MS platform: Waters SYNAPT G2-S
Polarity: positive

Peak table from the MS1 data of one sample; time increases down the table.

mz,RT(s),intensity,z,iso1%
284.2942,1002,1.0e3,-,-
526.4277,1002,8.2e2,-,-
752.6345,1002,8.1e2,-,-
371.0638,1002,8.1e2,-,-
684.5628,1002,7.9e2,-,-
407.3314,1002,7.8e2,-,-
590.4239,1002,7.6e2,-,-
570.4546,1002,7.5e2,-,-
732.5382,1002,7.5e2,-,-
400.3584,1002,7.1e2,-,-
391.3410,1002,6.6e2,-,-
774.6012,1002,6.0e2,-,-
279.2058,1002,5.9e2,-,-
295.2067,1002,5.9e2,-,-
469.3523,1002,5.7e2,-,-
787.6008,1005,1.8e3,-,-
820.7309,1005,1.5e3,-,-
170.1361,1005,1.5e3,-,-
552.6324,1005,1.4e3,-,-
829.6566,1005,1.3e3,-,-
570.5944,1005,8.3e2,-,-
297.0458,1005,7.1e2,-,-
207.1493,1005,6.4e2,-,-
118.0658,1005,6.2e2,-,-
327.9651,1005,5.7e2,-,-
779.6857,1005,5.6e2,-,-
105.0334,1005,5.5e2,-,-
735.5159,1005,5.3e2,-,-
764.5379,1009,1.8e3,-,-
746.5608,1009,8.3e2,-,-
557.4412,1009,6.4e2,-,-
306.2171,1009,5.2e2,-,-
784.4850,1009,5.2e2,-,-
254.1383,1009,4.9e2,-,-
764.5340,1014,2.3e3,-,-
668.6215,1014,1.9e3,-,-
186.1852,1014,1.3e3,-,-
797.7389,1014,1.2e3,-,-
789.6271,1014,1.1e3,-,-
149.0597,1014,9.0e2,-,-
701.4104,1014,7.4e2,-,-
207.1860,1014,6.3e2,-,-
476.3039,1017,1.4e3,-,-
212.1643,1017,1.0e3,-,-
649.6095,1017,7.8e2,-,-
577.1234,1022,1.2e3,-,-
520.1344,1022,1.1e3,-,-
468.3871,1022,1.0e3,-,-
280.1902,1022,1.0e3,-,-
614.4820,1022,9.4e2,-,-
706.1301,1022,6.2e2,-,-
751.5167,1026,9.8e2,-,-
181.1338,1026,9.4e2,-,-
282.2793,1026,6.4e2,-,-
195.1124,1026,6.2e2,-,-
635.5967,1026,5.9e2,-,-
672.5146,1026,5.4e2,-,-
101.0599,1026,4.8e2,-,-
607.3880,1031,2.2e3,-,-
417.0326,1031,1.3e3,-,-
838.2248,1031,1.3e3,-,-
102.0915,1031,1.2e3,-,-
765.5373,1031,1.2e3,-,-
251.0467,1031,1.1e3,-,-
814.6291,1031,1.0e3,-,-
551.3284,1031,9.3e2,-,-
793.6682,1031,8.9e2,-,-
181.1588,1031,8.7e2,-,-
521.1347,1031,7.9e2,-,-
298.3459,1031,7.7e2,-,-
495.2633,1031,7.7e2,-,-
604.5344,1031,7.7e2,-,-
535.4733,1031,6.1e2,-,-
235.1826,1031,6.1e2,-,-
482.4031,1031,5.5e2,-,-
578.6540,1031,5.5e2,-,-
338.3394,1031,5.1e2,-,-
234.1848,1034,1.3e3,-,-
663.6261,1034,8.9e2,-,-
281.1860,1034,8.7e2,-,-
496.4179,1034,8.2e2,-,-
521.4565,1034,8.0e2,-,-
732.5531,1034,7.3e2,-,-
578.5192,1034,6.0e2,-,-
228.2324,1034,5.8e2,-,-
325.3282,1034,5.6e2,-,-
623.6145,1034,4.7e2,-,-
519.1361,1038,1.6e3,-,-
430.3845,1038,1.2e3,-,-
267.2060,1038,8.7e2,-,-
153.0911,1038,8.2e2,-,-
774.5889,1038,7.5e2,-,-
766.6785,1038,6.6e2,-,-
255.2324,1038,5.7e2,-,-
182.1726,1038,5.4e2,-,-
833.6432,1038,5.0e2,-,-
506.1050,1038,4.9e2,-,-
640.5847,1043,1.4e3,-,-
341.3529,1043,1.1e3,-,-
759.5618,1043,1.1e3,1,73
441.3198,1043,1.0e3,-,-
365.1567,1043,8.6e2,-,-
270.3150,1043,8.5e2,-,-
714.5823,1043,7.1e2,-,-
105.0336,1043,7.0e2,-,-
477.3011,1043,5.9e2,-,-
309.1884,1046,1.2e3,-,-
841.6751,1046,1.2e3,-,-
269.2666,1046,9.8e2,-,-
690.1929,1046,9.5e2,-,-
239.1759,1046,6.9e2,-,-
265.0190,1046,6.4e2,-,-
818.7089,1046,5.9e2,-,-
236.1626,1046,5.9e2,-,-
125.0710,1051,2.1e3,-,-
608.3856,1051,1.7e3,-,-
787.6142,1051,1.5e3,-,-
815.6369,1051,1.2e3,-,-
786.6098,1051,1.1e3,-,-
162.0916,1051,7.6e2,-,-
806.7200,1051,7.5e2,-,-
684.5622,1051,7.4e2,-,-
818.6581,1051,7.4e2,-,-
237.0788,1051,7.1e2,-,-
455.3344,1051,4.6e2,-,-
539.1620,1055,1.6e3,-,-
816.6391,1055,1.0e3,-,-
706.1258,1055,1.0e3,-,-
290.1749,1055,8.8e2,-,-
292.1907,1055,8.5e2,-,-
264.1957,1055,7.7e2,-,-
793.6746,1055,7.3e2,-,-
658.5108,1055,7.2e2,-,-
170.1172,1055,6.1e2,-,-
678.4767,1055,6.0e2,-,-
343.3099,1055,5.3e2,-,-
503.3086,1055,4.6e2,-,-
445.2604,1055,4.6e2,-,-
833.6787,1055,4.6e2,-,-
195.1221,1060,1.5e3,-,-
788.6085,1060,1.5e3,-,-
283.2626,1060,1.3e3,-,-
615.1788,1060,9.3e2,-,-
651.1420,1060,6.1e2,-,-
163.0753,1060,6.1e2,-,-
247.1812,1060,5.7e2,-,-
161.0607,1060,4.5e2,-,-
147.0654,1060,4.3e2,-,-
750.5201,1063,2.2e3,-,-
242.2839,1063,1.7e3,-,-
836.7685,1063,1.2e3,-,-
693.1757,1063,1.2e3,-,-
380.2904,1063,8.0e2,-,-
813.6306,1063,7.9e2,-,-
809.7405,1063,7.9e2,-,-
845.7097,1063,7.7e2,-,-
313.2728,1063,7.4e2,-,-
551.3251,1063,7.1e2,-,-
211.1804,1063,6.5e2,-,-
439.1948,1063,5.3e2,-,-
737.6371,1063,5.3e2,-,-
177.1120,1067,1.6e3,-,-
696.6504,1067,1.4e3,-,-
227.2004,1067,1.2e3,-,-
829.6668,1067,1.1e3,-,-
327.0775,1067,9.0e2,-,-
520.1388,1067,8.2e2,-,-
225.1611,1067,7.6e2,-,-
196.1690,1067,6.6e2,-,-
765.2171,1067,5.1e2,-,-
363.3090,1072,1.4e3,-,-
792.6657,1072,1.2e3,-,-
459.2780,1072,1.2e3,-,-
261.1956,1072,1.0e3,-,-
780.6970,1072,8.2e2,-,-
428.3723,1072,8.0e2,-,-
641.5867,1072,8.0e2,-,-
659.4789,1072,5.7e2,-,-
379.1946,1072,5.5e2,-,-
520.3304,1075,1.5e3,-,-
311.2938,1075,1.1e3,-,-
694.6266,1075,6.5e2,-,-
402.4069,1075,6.3e2,-,-
538.4874,1075,6.1e2,-,-
308.2329,1075,5.4e2,-,-
237.1597,1080,1.5e3,-,-
277.1905,1080,1.3e3,-,-
539.1553,1080,1.1e3,-,-
328.2076,1080,1.1e3,-,-
179.1176,1080,7.4e2,-,-
286.3090,1084,1.4e3,-,-
668.6061,1084,1.3e3,-,-
388.2512,1084,1.2e3,-,-
556.4395,1084,1.1e3,-,-
158.1539,1084,1.1e3,-,-
236.1653,1084,8.5e2,-,-
638.6053,1084,7.1e2,-,-
828.5078,1084,6.9e2,-,-
370.3858,1084,6.7e2,-,-
391.3386,1084,6.4e2,-,-
